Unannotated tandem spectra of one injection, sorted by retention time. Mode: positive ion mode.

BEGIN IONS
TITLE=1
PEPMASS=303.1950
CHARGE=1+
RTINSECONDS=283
303.1952 100
201.1272 26
285.1846 19
267.1740 9
183.1167 9
249.1629 3
141.0697 2
159.1165 2
199.1470 2
219.1384 2
END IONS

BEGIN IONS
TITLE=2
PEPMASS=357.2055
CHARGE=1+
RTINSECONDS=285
339.1950 100
265.1582 35
121.0649 30
293.1894 24
311.1999 20
135.0804 19
147.0802 18
177.1271 11
203.1428 10
173.0959 9
END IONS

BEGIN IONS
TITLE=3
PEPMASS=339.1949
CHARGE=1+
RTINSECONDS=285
339.1951 100
121.0649 92
265.1583 70
147.0803 54
293.1894 51
135.0804 42
311.2000 29
173.0959 24
177.1272 23
203.1429 21
END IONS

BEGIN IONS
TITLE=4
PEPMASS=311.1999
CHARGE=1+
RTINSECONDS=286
311.2000 100
293.1894 34
121.0649 17
147.0803 16
135.0804 16
177.1272 11
203.1429 10
137.0960 8
253.1582 8
109.1014 7
END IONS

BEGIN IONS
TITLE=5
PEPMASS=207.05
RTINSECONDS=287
179.0601 100
151.0389 41
197.0707 22
147.1157 7
149.1317 6
189.1266 5
END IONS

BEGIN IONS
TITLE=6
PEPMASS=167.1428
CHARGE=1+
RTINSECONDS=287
149.1324 100
167.1428 93
83.0860 34
121.1012 28
93.0703 27
107.0858 26
81.0704 21
95.0859 21
109.1014 18
111.0806 16
END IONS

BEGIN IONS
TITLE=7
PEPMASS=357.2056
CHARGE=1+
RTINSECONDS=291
339.1950 100
265.1584 38
121.0649 37
293.1896 30
357.2054 27
311.1999 24
147.0804 23
135.0805 18
173.0959 14
321.1841 13
END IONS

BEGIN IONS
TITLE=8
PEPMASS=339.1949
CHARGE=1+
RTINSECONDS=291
339.1953 100
121.0649 71
265.1584 60
147.0803 49
293.1895 44
135.0803 32
311.2000 22
173.0959 19
177.1272 19
321.1842 19
END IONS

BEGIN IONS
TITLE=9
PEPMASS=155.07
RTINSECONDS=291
95.0496 100
155.0702 35
113.9639 27
127.0754 24
131.9742 13
125.0598 13
97.0651 9
90.9481 5
112.0522 4
123.0442 4
END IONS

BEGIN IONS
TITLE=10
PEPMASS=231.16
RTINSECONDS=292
203.0813 100
231.1570 22
205.0606 18
161.0708 16
144.0443 15
159.0551 5
167.1428 3
177.0660 3
END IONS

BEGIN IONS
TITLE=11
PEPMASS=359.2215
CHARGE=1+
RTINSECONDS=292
147.0803 100
267.1740 99
173.0960 71
121.0649 68
295.2051 67
323.2001 47
341.2105 44
207.1378 41
133.1011 25
359.2206 23
END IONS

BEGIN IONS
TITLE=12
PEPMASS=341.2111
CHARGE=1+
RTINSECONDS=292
147.0803 100
267.1740 85
341.2106 63
173.0959 61
121.0649 60
323.2001 60
295.2050 48
207.1378 34
133.1011 18
107.0857 13
END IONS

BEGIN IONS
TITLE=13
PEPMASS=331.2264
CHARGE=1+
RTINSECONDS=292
269.1896 100
135.1168 48
121.0649 35
295.2051 30
161.1323 22
331.2264 19
147.1167 17
173.0960 12
147.0803 12
313.2157 9
END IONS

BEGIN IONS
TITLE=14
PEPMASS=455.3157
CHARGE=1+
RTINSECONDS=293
409.3091 100
455.3149 95
187.1478 51
391.2992 44
437.3054 40
201.1637 36
173.1325 29
175.1484 24
161.1321 21
259.1684 19
END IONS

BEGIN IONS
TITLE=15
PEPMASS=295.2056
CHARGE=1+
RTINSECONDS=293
295.2049 100
173.0959 36
147.0803 35
171.0803 19
135.1168 18
121.1012 16
161.1323 14
277.2162 12
187.1115 8
121.0650 7
END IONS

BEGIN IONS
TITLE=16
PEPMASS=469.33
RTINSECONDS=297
469.3336 100
405.3151 81
451.3204 70
187.1479 58
201.1635 50
205.1586 43
199.1480 40
407.3308 30
219.1742 26
423.3260 24
END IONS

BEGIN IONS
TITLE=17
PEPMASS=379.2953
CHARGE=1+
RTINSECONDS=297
361.2841 100
379.2953 91
344.2581 26
273.1851 10
361.2389 8
343.2261 7
290.2105 5
255.1736 5
245.1902 4
END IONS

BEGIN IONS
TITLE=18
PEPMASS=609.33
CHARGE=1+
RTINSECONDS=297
484.2436 100
609.3268 96
317.1491 21
331.1641 8
89.0602 3
END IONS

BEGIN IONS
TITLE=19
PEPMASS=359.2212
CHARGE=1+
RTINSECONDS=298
359.2212 100
313.2155 40
295.2053 16
341.2104 14
109.0650 11
97.0652 7
267.1738 4
285.1841 3
171.1169 2
109.1014 2
END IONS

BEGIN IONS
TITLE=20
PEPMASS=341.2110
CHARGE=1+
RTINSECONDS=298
313.2156 100
295.2052 61
267.1739 26
341.2113 24
171.1165 16
147.0802 13
323.1993 11
133.1010 10
271.2048 10
277.1947 9
END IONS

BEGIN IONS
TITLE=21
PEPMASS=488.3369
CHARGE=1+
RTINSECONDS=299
488.3365 100
428.3152 64
410.3046 11
381.2786 11
271.2050 10
470.3288 8
161.1322 2
END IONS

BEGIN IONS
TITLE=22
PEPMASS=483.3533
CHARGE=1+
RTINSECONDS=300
117.0911 100
175.1327 45
233.1741 16
115.0755 7
291.2179 5
296.0590 5
99.0811 4
251.1857 4
447.3463 4
89.0605 4
END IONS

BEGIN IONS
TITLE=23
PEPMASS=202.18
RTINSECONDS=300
174.1851 100
202.1799 89
184.1694 35
156.1745 8
END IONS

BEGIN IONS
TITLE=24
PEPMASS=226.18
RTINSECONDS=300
208.1694 100
208.0587 12
226.1797 10
180.1743 7
110.0603 4
126.0552 3
END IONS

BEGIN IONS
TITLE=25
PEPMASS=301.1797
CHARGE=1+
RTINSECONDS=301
301.1807 100
283.1686 82
265.1580 29
121.0649 29
149.0959 23
173.0960 17
147.0806 14
97.0650 10
187.1108 10
201.1271 10
END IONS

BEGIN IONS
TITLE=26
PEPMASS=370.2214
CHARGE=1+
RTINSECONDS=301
335.1848 100
317.1742 73
237.1116 36
353.1953 23
299.1637 16
151.1117 12
179.1065 12
307.1901 9
167.0704 9
275.1632 9
END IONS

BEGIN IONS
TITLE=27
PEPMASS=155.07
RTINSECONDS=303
95.0495 100
155.0701 37
113.9639 26
127.0754 23
131.9742 14
125.0598 14
97.0651 9
90.9481 5
95.0858 4
123.0440 4
END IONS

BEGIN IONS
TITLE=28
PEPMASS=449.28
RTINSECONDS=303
431.2644 100
449.2746 35
153.0406 23
413.2547 8
279.2314 6
154.0247 6
135.1168 6
END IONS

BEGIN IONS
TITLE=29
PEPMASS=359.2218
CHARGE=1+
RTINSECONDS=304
359.2213 100
313.2156 29
341.2104 26
295.2052 19
267.1739 16
323.2000 14
147.0803 14
173.0960 9
121.0648 9
97.0651 9
END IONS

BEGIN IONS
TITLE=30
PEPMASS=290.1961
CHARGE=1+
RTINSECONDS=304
153.1272 100
213.1482 49
135.1168 36
95.0859 17
107.0857 5
93.0702 4
109.1013 4
83.0860 3
END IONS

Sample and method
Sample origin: Homo sapiens
Acquired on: Q Exactive
Material: feces
Method: Q Exactive
Project: AMG SeedGrant
MassIVE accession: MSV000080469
